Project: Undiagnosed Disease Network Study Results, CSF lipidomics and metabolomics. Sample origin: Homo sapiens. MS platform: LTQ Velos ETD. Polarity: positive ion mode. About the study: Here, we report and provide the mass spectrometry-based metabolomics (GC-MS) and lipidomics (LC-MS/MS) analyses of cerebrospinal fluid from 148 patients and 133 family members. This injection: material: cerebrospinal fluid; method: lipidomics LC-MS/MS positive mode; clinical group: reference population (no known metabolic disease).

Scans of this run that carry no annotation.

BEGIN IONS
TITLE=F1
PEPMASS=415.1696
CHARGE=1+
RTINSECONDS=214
119.0814 20
178.0464 449
223.0440 31
310.0900 82
312.1078 145
355.2372 27
370.0838 896
370.7777 26
397.1899 19
415.1686 999
END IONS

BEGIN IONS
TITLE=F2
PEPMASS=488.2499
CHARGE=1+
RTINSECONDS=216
123.0531 58
159.0455 38
184.1558 29
185.2041 35
216.1068 847
234.0947 29
242.1711 20
274.1000 999
298.1573 87
356.1880 65
359.3189 21
411.2563 21
440.1951 100
453.3018 30
469.3376 25
470.5184 57
471.3457 811
482.1644 319
488.2567 350
END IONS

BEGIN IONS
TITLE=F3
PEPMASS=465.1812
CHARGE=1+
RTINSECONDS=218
331.0952 43
377.0541 29
387.1829 642
408.2996 52
409.1044 476
433.1350 999
433.7836 23
END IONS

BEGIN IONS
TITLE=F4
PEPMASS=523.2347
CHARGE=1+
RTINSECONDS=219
295.2671 41
323.0113 45
335.1838 45
337.1568 63
351.2137 50
365.1430 108
379.7468 46
393.1986 121
409.2520 52
423.3078 97
425.3506 76
435.2377 49
441.3549 47
443.3057 56
451.1722 52
460.8189 44
461.4229 50
463.2646 465
464.1433 50
465.1680 999
466.1528 47
467.2102 87
477.3398 43
479.2592 85
487.0214 121
491.2711 41
505.2031 548
506.2482 318
END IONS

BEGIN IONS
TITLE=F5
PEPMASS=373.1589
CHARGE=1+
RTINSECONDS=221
171.1049 39
177.9637 366
193.2299 38
197.1003 34
215.2054 30
223.2292 68
269.1761 43
271.1022 32
283.2361 36
285.1487 43
291.0291 32
301.1526 42
303.0692 50
311.3177 46
313.2188 135
315.0635 72
317.1369 167
327.2875 103
328.1664 186
329.2863 95
330.1907 61
331.2096 33
337.2564 68
341.2089 58
345.1852 47
355.1617 459
356.1509 211
373.1539 999
END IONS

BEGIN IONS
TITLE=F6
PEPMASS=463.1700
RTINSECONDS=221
252.1392 62
275.0089 165
351.0402 202
407.1032 999
463.1704 769
END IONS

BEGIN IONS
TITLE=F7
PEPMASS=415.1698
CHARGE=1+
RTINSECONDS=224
119.0363 186
177.9937 459
178.8767 19
223.0939 32
295.0770 47
310.1164 73
312.0711 149
355.0839 37
370.0505 915
371.0310 28
397.2333 76
398.1570 23
415.1673 999
END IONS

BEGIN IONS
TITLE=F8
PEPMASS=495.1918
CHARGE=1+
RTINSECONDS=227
369.1375 144
439.1032 999
440.0840 28
477.2774 21
495.1909 238
END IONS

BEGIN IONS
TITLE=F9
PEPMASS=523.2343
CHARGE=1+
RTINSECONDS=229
123.1369 35
239.2731 36
271.1349 43
337.1916 59
377.2462 39
379.3493 39
387.0708 40
391.2112 45
393.2435 56
403.2299 65
407.3046 40
419.3152 52
425.0943 43
433.0994 36
435.3918 55
449.2896 44
463.1453 327
464.1443 83
465.1990 999
477.3138 51
478.6552 57
479.3557 46
491.3547 62
493.1655 34
504.4559 77
505.3943 361
506.2329 322
514.8657 96
END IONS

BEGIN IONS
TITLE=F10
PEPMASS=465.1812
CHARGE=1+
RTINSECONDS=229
331.1180 39
377.1445 26
387.2188 633
408.2570 47
409.1325 376
433.1828 999
END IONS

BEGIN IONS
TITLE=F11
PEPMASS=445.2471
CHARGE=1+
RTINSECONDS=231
181.1784 29
223.0892 44
237.1690 24
256.2556 27
271.1825 25
297.2277 28
313.2893 94
314.2649 28
339.1449 38
341.2831 31
347.4068 33
357.0606 86
363.0985 35
371.3430 31
383.1178 25
385.1052 170
386.1824 26
387.1752 75
389.2129 25
399.2049 33
401.2159 34
409.0101 94
409.7691 25
413.1447 110
427.1877 999
428.3398 992
429.1859 171
436.8404 23
END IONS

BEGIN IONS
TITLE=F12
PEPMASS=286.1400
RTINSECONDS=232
112.0760 37
128.0822 20
135.0445 84
147.0993 273
201.0553 999
END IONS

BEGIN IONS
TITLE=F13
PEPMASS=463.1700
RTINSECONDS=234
275.0089 157
351.0403 204
407.1033 999
463.1705 724
END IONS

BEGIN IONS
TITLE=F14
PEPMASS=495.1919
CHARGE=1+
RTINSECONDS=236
369.1616 133
439.0746 999
440.0554 27
477.3206 22
END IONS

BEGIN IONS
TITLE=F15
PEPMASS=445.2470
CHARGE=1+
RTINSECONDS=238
197.0688 25
313.0706 34
315.2189 21
355.2358 22
369.3878 37
382.2670 28
384.1245 21
385.1236 49
387.2108 41
389.1604 23
399.2728 26
427.2907 436
428.2594 999
429.1115 121
445.2404 160
END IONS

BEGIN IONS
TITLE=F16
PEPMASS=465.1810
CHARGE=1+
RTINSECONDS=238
331.1276 38
377.1481 26
387.1905 650
408.3052 49
409.1114 469
433.1341 999
433.7913 28
END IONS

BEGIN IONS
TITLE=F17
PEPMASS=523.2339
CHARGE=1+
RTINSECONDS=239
235.1409 14
281.1421 13
335.2906 12
365.2013 11
388.0291 13
393.2847 23
423.3371 11
429.1357 11
435.2539 14
441.2235 21
443.1482 10
444.2803 14
461.2735 22
462.5460 18
463.2401 148
464.1812 24
465.2015 377
466.0123 11
467.1610 13
479.1359 13
480.2663 12
481.2819 15
487.2466 10
505.2970 102
506.2716 280
514.6957 15
517.3042 15
523.2355 999
END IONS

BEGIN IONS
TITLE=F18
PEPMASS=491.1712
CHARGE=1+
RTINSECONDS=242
393.0545 167
435.0682 276
449.0905 999
449.7009 36
473.3197 63
474.3122 35
END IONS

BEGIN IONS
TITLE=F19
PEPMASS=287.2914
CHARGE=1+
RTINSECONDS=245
104.0744 102
128.0677 119
147.0809 999
269.1586 39
END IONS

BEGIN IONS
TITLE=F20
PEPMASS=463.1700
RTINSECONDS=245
275.0087 115
351.0402 204
407.1030 999
463.1668 329
END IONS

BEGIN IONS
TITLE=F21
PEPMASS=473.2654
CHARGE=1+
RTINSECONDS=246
127.0794 22
313.2106 21
329.2977 26
341.1367 27
353.0621 33
359.2710 23
360.2230 29
371.2106 29
372.2673 38
373.2477 24
398.9676 25
409.1544 86
413.1761 48
415.1543 23
425.3945 319
427.4229 25
429.1246 26
437.2780 27
454.2739 26
455.3133 128
456.2949 43
467.3587 999
468.0863 27
END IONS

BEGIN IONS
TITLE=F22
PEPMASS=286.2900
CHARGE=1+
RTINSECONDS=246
104.0674 134
128.0199 134
146.0903 81
147.0599 999
201.0917 107
268.1837 32
269.1944 21
END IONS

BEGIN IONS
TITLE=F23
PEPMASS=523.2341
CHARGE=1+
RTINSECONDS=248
351.1818 34
365.2423 21
419.3493 30
433.6581 21
435.2850 34
438.2543 38
463.2266 164
465.1517 999
465.7901 31
470.5317 25
478.9844 42
485.1614 31
493.5021 24
505.2834 211
506.2559 167
END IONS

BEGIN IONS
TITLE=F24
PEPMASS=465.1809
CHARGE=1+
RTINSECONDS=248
331.1605 38
377.1268 23
387.2037 642
408.2710 48
409.1474 412
433.1847 999
END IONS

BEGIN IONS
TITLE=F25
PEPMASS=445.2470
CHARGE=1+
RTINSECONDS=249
181.1043 48
184.1431 20
221.0710 21
271.1611 27
304.0999 26
305.3134 25
313.2113 53
323.2309 21
355.1936 26
356.9902 62
369.4095 22
385.2627 128
386.2985 29
387.2005 74
399.1444 21
409.2578 44
410.2905 30
413.3240 27
427.3218 736
428.2977 999
429.0965 290
END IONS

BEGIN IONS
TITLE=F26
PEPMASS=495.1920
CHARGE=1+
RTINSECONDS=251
369.1733 140
439.0812 999
439.7556 40
END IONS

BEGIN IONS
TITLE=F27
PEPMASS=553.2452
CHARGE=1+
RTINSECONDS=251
133.0865 63
138.8793 63
212.7545 52
225.0548 63
262.2945 66
369.1841 111
373.1694 71
439.1293 395
492.9004 87
495.1916 999
546.0663 70
END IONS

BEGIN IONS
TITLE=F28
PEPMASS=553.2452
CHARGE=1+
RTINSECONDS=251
465.2091 55
466.2310 26
479.2358 24
492.9886 108
495.1200 999
495.8522 22
534.3787 29
535.2639 66
END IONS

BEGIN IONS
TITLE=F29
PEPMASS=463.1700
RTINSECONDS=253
275.0091 100
351.0407 173
407.1037 999
463.1666 304
END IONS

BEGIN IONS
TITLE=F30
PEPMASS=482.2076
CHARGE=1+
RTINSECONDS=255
423.1426 30
424.2620 22
425.1283 33
426.1157 20
440.2162 98
463.3136 26
464.3364 165
465.1854 999
473.0740 23
END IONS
